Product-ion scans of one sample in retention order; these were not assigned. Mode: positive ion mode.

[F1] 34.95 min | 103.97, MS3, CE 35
55.8336/999

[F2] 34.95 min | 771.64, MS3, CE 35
658.4240/999,
511.4344/778,
640.4825/519,
623.6697/138,
312.9281/137,
659.3603/135,
753.7282/114,
241.0350/108,
381.9406/105,
632.4486/101

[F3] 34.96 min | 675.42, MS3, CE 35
658.4912/999,
528.5184/448,
511.4760/384,
657.4053/259,
546.4538/161,
640.7136/120,
398.3532/91,
371.3196/78,
329.7395/69,
483.5107/68

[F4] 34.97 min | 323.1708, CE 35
263.1342/999,
264.2144/571,
175.0412/399,
305.1701/311,
306.2217/258,
289.1017/204,
150.0295/151,
288.1395/136,
158.0717/94,
114.9482/93

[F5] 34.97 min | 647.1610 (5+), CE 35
759.2608/999,
1982.7469/520,
1984.4056/390,
1923.0944/365,
634.7997/349,
741.7809/314,
808.6376/311,
1989.4417/297,
1924.1732/269,
606.6648/246

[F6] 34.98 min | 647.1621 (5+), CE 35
759.1447/999,
1991.6852/648,
1946.2277/609,
1958.0221/560,
1973.6737/470,
634.7473/459,
808.5617/448,
1980.2108/359,
741.8974/327,
606.6480/306

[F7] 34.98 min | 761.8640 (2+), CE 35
1231.7148/999,
850.4002/878,
526.2706/427,
669.1958/411,
848.2200/362,
519.3430/344,
683.7861/325,
866.4214/315,
607.2780/294,
895.5383/252

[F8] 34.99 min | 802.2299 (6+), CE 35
786.3831/999,
791.9788/913,
1929.6910/383,
1997.7953/310,
1962.2740/310,
788.3502/300,
781.3447/296,
784.2868/274,
1993.0624/268,
789.1786/256

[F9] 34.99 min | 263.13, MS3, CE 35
115.0428/999,
217.1573/707,
245.0560/211,
96.9095/172,
143.0161/129,
125.0660/126,
202.2547/89,
218.3829/72,
200.1930/61,
158.0259/56

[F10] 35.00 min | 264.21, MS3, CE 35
246.2009/999,
218.0546/792,
115.9571/770,
150.1017/379,
144.0761/330,
200.2389/222,
236.1822/195,
166.0235/162,
148.0360/118,
130.9531/100

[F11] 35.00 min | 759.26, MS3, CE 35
741.9608/999,
735.8107/380,
743.1536/330,
720.4456/305,
698.6981/259,
677.7139/181,
516.8167/131,
671.1625/116,
685.5225/114,
649.7972/100

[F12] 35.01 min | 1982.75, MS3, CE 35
1971.6492/999,
1916.7581/695,
1977.7976/682,
1966.2512/487,
1896.2703/422,
1962.1919/416,
1957.3921/399,
1949.1443/365,
1954.0078/356,
1974.1208/338

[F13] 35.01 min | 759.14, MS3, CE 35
742.9868/999,
741.7099/244,
704.6437/181,
498.8292/152,
668.1301/135,
730.7951/115,
736.0875/113,
697.9548/113,
570.0470/105,
708.9207/98

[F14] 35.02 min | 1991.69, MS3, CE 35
1983.6606/999,
1924.2671/784,
1984.5437/644,
1850.3481/604,
1970.3303/590,
1905.9958/565,
1977.6257/474,
1975.3962/457,
1965.5925/375,
1980.3425/313

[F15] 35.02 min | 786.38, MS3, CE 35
775.4202/999,
765.2109/797,
724.9150/602,
758.1822/589,
778.2541/585,
745.0296/577,
772.5718/528,
676.8665/449,
755.2449/372,
752.7997/292

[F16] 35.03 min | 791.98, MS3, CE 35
774.6553/999,
773.3049/575,
779.4442/481,
780.2890/466,
777.9185/423,
748.6222/412,
772.2482/400,
726.5580/393,
765.3996/335,
754.4344/331

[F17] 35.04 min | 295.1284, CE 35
166.0531/999,
278.1084/211,
120.0383/130,
136.0507/96,
249.2072/48,
277.1836/45

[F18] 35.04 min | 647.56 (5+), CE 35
759.0006/999,
634.9089/670,
808.5789/626,
759.6572/490,
1995.6537/479,
741.8013/361,
606.7730/329,
607.4525/317,
1939.1604/296,
1966.0222/276

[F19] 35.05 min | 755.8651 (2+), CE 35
1219.6161/999,
1057.7006/603,
703.3895/455,
494.5268/314,
737.2615/245,
702.0923/237,
719.6134/224,
854.6044/207,
529.4875/141,
675.0185/125

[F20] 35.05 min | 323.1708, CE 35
264.1488/999,
268.2010/973,
265.0866/504,
174.9986/318,
306.1507/317,
307.2303/284,
290.1260/196,
289.2026/178,
263.1473/173,
176.1143/153

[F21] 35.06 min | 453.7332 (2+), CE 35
678.3669/999,
229.1372/257,
690.5143/207,
679.3780/130,
444.8068/67,
660.3119/65,
388.2675/59,
217.0542/56,
691.5866/44,
547.4539/40

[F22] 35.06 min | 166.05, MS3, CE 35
119.9447/999,
148.9847/71

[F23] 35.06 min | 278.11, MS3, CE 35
232.1026/999,
250.1254/388,
120.0223/74,
260.3704/45

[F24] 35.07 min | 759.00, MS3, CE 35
741.7056/999,
742.3231/623,
743.1144/587,
686.1585/272,
556.1133/206,
714.5047/204,
671.3425/184,
639.0068/175,
574.4655/153,
406.1301/150

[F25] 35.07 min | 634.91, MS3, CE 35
591.4680/999,
557.2396/804,
534.5853/706,
233.1382/479,
520.6484/454,
584.4458/352,
550.6199/295

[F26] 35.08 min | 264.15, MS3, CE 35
218.1721/999,
200.1218/476,
116.0696/459,
246.0898/343,
96.7973/269,
115.4212/234,
203.1000/154,
172.2514/58,
227.8839/58

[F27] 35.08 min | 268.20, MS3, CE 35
212.0497/999

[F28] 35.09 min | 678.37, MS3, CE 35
660.3852/999,
642.3403/558,
462.4119/439,
624.6479/315,
625.3722/169,
449.2347/129,
616.2217/122,
456.3691/115,
333.9035/98,
458.2534/82

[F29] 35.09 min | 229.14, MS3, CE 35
183.0997/999,
69.9845/702

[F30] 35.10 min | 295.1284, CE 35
166.0618/999,
278.1167/174,
120.0194/123,
136.0312/86,
277.2048/48

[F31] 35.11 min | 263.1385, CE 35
115.9581/999,
119.9927/262,
246.1887/84,
245.1141/49

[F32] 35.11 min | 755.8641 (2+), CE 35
674.8263/999,
1057.5112/742,
552.3951/328,
846.6834/191,
854.8162/185,
657.3137/180,
741.3705/178,
747.1819/158,
585.4980/147,
666.0812/119

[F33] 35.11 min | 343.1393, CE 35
325.2102/999,
297.1982/701,
156.0232/203,
224.1901/98,
170.0089/40

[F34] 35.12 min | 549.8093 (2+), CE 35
483.7678/999,
492.4665/952,
541.1345/402,
970.5316/288,
459.4548/287,
855.6013/222,
484.5251/210,
983.7954/190,
653.4708/138,
525.5290/136

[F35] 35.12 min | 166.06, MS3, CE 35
119.9523/999,
148.8960/77

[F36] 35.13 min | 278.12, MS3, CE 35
232.1301/999,
250.0962/324,
120.0765/65,
158.7887/50

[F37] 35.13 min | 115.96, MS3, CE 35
69.9305/999

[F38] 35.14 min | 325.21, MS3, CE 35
297.2981/999,
169.9037/366,
279.2349/147,
196.0492/127,
224.2054/87,
253.3335/78

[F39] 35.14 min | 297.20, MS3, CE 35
224.1530/999,
222.1730/762,
252.1387/278,
279.1496/145,
279.9941/56

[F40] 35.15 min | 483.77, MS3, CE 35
474.9350/999,
469.7753/987,
397.1787/405,
373.9429/350,
285.0995/344,
284.0490/308,
444.5487/272,
425.1402/245,
380.7963/175,
420.3066/162

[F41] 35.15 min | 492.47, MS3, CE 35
483.6010/999,
470.2056/144,
397.2721/144,
459.2575/103,
284.2270/72,
428.5061/68,
478.3075/63,
331.2044/55,
398.4629/40

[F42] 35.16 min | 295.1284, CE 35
166.1031/999,
278.1645/131,
119.9656/128,
135.9416/67

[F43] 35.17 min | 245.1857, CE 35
85.9295/999,
199.1451/659,
227.0878/546,
132.0638/210

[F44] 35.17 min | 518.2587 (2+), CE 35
411.3192/999,
480.8857/306,
821.5232/180,
411.9960/72,
304.2712/47,
466.8971/42

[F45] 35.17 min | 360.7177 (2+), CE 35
442.3320/999,
342.1474/774,
279.1419/590,
228.9941/192,
539.3743/188,
443.4520/131,
351.6540/105,
131.9615/97,
337.8091/80,
230.1752/62

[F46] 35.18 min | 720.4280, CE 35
442.3587/999,
392.2001/102,
369.3739/84,
676.4131/66,
341.2403/65,
424.4267/61,
658.5248/60,
279.1947/57,
619.4362/43

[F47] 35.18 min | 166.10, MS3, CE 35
119.9393/999,
148.9031/106

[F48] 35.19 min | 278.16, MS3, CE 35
232.1065/999,
250.1633/350,
186.2617/62

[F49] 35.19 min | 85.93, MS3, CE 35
68.7077/999

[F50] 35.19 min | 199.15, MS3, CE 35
86.0446/999,
114.1880/91

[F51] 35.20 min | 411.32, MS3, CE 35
373.7425/999,
359.8704/467,
402.3203/440,
364.9160/169,
317.3958/101,
303.5959/89,
311.3197/69,
406.2992/51,
388.3372/47,
185.0854/42

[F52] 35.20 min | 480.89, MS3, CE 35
431.3920/999,
466.9269/257,
373.8994/150,
399.6886/137,
457.9690/136,
351.3625/100,
352.7845/98,
424.2936/94,
472.0086/78,
422.1438/67

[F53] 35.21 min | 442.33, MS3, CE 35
343.3504/999,
424.3466/774,
369.3409/731,
378.2793/347,
414.2793/303,
341.0703/258,
311.3992/220,
398.3472/176,
407.4225/157,
380.3522/85

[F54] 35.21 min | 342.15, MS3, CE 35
132.0418/999,
324.1810/527,
211.0358/107

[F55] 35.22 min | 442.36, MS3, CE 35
343.3489/999,
424.3988/822,
369.4117/374,
414.3114/269,
378.5066/254,
341.2623/236,
406.4824/224,
380.4689/180,
398.3891/142,
311.2067/78

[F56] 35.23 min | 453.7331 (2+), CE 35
678.3875/999,
229.1832/270,
690.4284/248,
679.3400/117,
444.9109/98,
388.2835/75,
660.3440/74,
217.0577/62,
547.3972/54,
379.3389/45

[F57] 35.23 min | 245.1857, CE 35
86.0356/999,
199.0778/758,
227.0865/628,
132.0273/276

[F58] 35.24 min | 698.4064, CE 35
482.3024/999,
528.3232/862,
680.4418/154,
312.3263/124,
464.3510/106,
383.2593/105,
318.3170/71,
454.2457/55

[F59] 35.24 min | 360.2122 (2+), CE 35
342.0747/999,
442.4232/473,
229.0174/268,
279.2128/262,
132.0168/144,
539.5540/100,
324.0651/56,
351.7412/52,
230.2459/51,
247.2023/45

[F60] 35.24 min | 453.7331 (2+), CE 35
678.4237/999,
229.1391/319,
690.4037/283,
679.4449/264,
444.9018/112,
388.3946/109,
691.4053/87,
660.3589/69,
216.9822/47,
379.3922/47

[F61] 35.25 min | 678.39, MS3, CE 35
660.4634/999,
642.4380/640,
462.2885/508,
458.3314/183,
616.3195/149,
634.2697/124,
532.2465/122,
624.3306/118,
625.3269/105,
334.0352/101

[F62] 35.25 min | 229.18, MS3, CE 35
69.9089/999,
183.1326/628,
211.1435/143

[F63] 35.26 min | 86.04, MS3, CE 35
68.9273/999

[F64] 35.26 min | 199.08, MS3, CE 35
85.9054/999,
170.7864/60

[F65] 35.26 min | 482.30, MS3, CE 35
464.3376/999,
383.2465/951,
454.2959/579,
312.2814/298,
294.1630/143,
340.2406/119,
183.0911/107,
272.0860/84,
365.2966/74,
211.2057/55

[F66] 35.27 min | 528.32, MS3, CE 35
312.1860/999,
318.2869/873,
510.3694/710,
217.1121/305,
211.1210/137,
300.2647/75,
199.0346/68,
268.2924/66,
365.3561/65,
257.2131/61

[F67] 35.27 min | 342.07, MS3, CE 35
132.0369/999,
324.1893/441,
211.0252/137,
117.9818/97,
314.1425/89,
229.1166/57,
197.6616/42,
297.1736/41

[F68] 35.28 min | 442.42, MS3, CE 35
343.2361/999,
424.3885/643,
369.2644/436,
414.4703/281,
378.4311/264,
341.2350/251,
398.4244/244,
399.5230/242,
311.3297/183,
325.1614/157

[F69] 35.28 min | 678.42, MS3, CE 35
660.4199/999,
642.4210/536,
462.3563/340,
616.4553/170,
624.2493/99,
532.3055/97,
550.0244/73,
458.3613/69,
577.2767/66,
606.4055/54

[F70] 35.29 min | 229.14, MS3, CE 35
70.0218/999,
183.1491/585

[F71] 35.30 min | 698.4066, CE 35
482.3039/999,
528.2932/925,
464.3245/111,
680.3344/91,
312.1674/91,
383.2960/84,
454.3533/64,
294.2794/42,
318.2380/41

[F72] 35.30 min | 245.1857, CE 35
85.9275/999,
199.1322/775,
227.0365/511,
132.0251/158

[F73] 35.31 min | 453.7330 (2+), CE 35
678.3903/999,
229.1131/287,
690.4282/256,
679.4686/112,
444.8170/97,
217.0627/79,
388.4304/75,
660.3435/68,
379.2937/42

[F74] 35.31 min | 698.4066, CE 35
482.3450/999,
528.3149/910,
483.3757/251,
529.3440/250,
464.2494/103,
680.3804/85,
383.2302/73,
312.2468/64,
454.3303/50,
681.4633/40

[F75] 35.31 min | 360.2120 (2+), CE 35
342.0732/999,
229.0123/287,
132.0272/121,
442.3670/112,
243.1227/102,
210.9969/49,
279.1021/49,
324.1207/42

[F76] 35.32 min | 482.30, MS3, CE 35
464.3654/999,
383.2560/874,
454.2640/628,
312.2221/279,
294.2669/200,
340.2228/150,
436.1410/94,
272.1708/82,
369.3560/79,
211.0759/73

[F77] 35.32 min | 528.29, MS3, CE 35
312.1932/999,
510.4225/677,
318.2279/453,
217.0291/292,
211.0639/111,
268.2446/74,
300.3032/69,
199.0657/61,
466.3254/55,
183.0809/42

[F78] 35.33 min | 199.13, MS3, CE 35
86.0058/999,
114.1720/116

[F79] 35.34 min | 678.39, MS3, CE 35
660.4438/999,
642.3234/340,
462.3727/237,
616.3817/119,
444.3456/89,
532.4599/87,
458.2572/81,
577.3074/65,
476.2244/63,
624.3115/61

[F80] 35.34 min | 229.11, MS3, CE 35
70.0442/999,
183.2145/521,
126.0767/203,
210.8686/144

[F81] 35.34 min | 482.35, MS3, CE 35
464.2303/999,
383.2559/920,
454.2574/631,
312.1003/321,
294.2640/219,
340.3096/166,
272.1603/84,
183.0654/65,
210.9773/59,
227.0382/42

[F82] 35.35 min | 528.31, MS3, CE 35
312.3029/999,
318.2290/621,
510.3759/586,
217.1176/196,
300.0547/107,
183.1090/91,
365.3043/84,
268.0692/78,
210.9152/52

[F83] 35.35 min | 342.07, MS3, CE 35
132.0565/999,
324.1046/430,
295.9496/97,
211.0732/96

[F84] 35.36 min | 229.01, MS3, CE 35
211.0897/999,
201.1615/181,
183.2231/52

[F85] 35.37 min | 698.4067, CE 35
482.3735/999,
528.3984/982,
464.3842/119,
312.2294/96,
680.4396/94,
383.2117/88,
454.3237/81,
318.2877/42,
294.1816/42

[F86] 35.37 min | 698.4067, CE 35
482.3137/999,
528.3226/767,
529.3325/212,
483.4075/188,
464.2747/108,
312.1666/84,
680.3994/77,
383.2053/73,
454.2472/57

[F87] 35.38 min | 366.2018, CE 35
201.0910/999,
128.9714/336,
348.3044/147,
330.2033/104,
147.0426/69,
349.2674/64,
219.1726/63,
261.0359/53

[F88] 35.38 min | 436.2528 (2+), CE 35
644.4564/999,
427.6327/812,
418.9917/297,
515.5074/265,
758.5911/218,
645.5536/212,
228.1318/188,
288.3064/186,
680.3716/150,
401.4052/128

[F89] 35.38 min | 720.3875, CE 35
658.5074/999,
676.4709/856,
702.4777/579,
619.5137/562,
614.5773/137,
550.4973/63,
632.6464/60,
504.3615/59,
575.5418/54,
522.3409/54

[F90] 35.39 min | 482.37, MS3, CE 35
464.3435/999,
383.2693/824,
454.3315/704,
312.2597/267,
340.1909/170,
294.2583/148,
365.2214/94,
369.2620/86,
438.2580/53,
272.0643/53

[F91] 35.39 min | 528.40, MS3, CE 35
312.2451/999,
510.4322/690,
318.2449/642,
217.1172/247,
210.9917/100,
300.1382/97,
268.1241/64,
199.0391/59

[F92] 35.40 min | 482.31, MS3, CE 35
464.3049/999,
383.2443/786,
454.2864/676,
312.2866/281,
294.2676/175,
340.1786/156,
365.2203/86,
436.1819/69,
210.9385/69,
272.2422/65

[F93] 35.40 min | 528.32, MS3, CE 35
312.2337/999,
318.2374/714,
510.3383/639,
217.1759/229,
300.1217/133,
211.0947/123,
215.1972/47,
365.4365/42,
183.2803/41

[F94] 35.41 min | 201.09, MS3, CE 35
129.0119/999

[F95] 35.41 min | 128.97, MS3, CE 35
84.0004/999,
101.0026/204,
110.9150/97

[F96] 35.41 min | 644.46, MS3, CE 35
626.5091/999,
515.4018/630,
627.4442/352,
338.9297/75,
498.3928/73

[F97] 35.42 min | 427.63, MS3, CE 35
418.7660/999,
419.4198/760,
401.1848/617,
288.2889/575,
339.3452/545,
410.3140/491,
396.5449/416,
370.7485/304,
175.1410/233,
340.2666/206

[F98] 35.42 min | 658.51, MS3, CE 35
614.5013/999,
476.4890/84,
486.4510/65

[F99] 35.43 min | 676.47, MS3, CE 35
632.5510/999,
575.4175/856,
614.6097/845,
658.4123/593,
506.3611/110,
605.5759/104,
557.4385/88,
460.3353/56,
486.2274/50,
659.0215/45

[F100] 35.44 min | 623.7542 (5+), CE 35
769.7962/999,
577.4715/978,
810.5405/531,
405.9749/506,
769.1890/414,
1943.6711/401,
1915.3044/397,
1999.2023/372,
1947.6429/367,
710.0244/359

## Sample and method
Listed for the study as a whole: food metagenome, blank sample
Acquired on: LTQ-FT (Thermo Fisher Scientific)
This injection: food: Cheese (Parmesan); organism: food metagenome
Dataset: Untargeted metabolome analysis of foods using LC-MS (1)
